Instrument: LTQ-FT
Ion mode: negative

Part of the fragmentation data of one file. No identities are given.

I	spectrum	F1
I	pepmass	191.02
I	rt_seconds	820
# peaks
110.8578; 100
172.9392; 22
$$$$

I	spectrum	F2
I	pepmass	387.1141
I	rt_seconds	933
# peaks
341.1754; 100
$$$$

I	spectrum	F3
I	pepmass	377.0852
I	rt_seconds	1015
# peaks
215.0297; 8
341.2334; 100
$$$$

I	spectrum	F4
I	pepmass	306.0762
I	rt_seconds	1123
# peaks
128.0274; 9
143.0909; 9
159.9833; 10
176.9967; 9
178.9456; 7
210.1264; 5
254.1579; 93
272.1810; 100
288.0528; 71
$$$$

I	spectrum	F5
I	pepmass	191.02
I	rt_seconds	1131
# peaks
110.8972; 100
172.9895; 23
$$$$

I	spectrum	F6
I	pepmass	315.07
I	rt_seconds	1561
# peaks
108.9849; 6
152.9908; 100
$$$$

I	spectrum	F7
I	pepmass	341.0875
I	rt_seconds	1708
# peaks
134.9816; 6
178.9922; 100
$$$$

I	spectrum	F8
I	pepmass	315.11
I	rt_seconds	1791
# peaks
123.0659; 5
152.9859; 100
$$$$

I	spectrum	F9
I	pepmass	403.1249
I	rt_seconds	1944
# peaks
167.0547; 6
208.0173; 12
223.0336; 100
367.2711; 7
$$$$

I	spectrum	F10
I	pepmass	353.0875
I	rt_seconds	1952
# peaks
134.9520; 6
173.0420; 5
178.9940; 44
191.0132; 100
$$$$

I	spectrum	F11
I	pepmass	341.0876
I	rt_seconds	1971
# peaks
178.9948; 100
$$$$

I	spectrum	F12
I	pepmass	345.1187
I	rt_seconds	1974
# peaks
299.1419; 100
$$$$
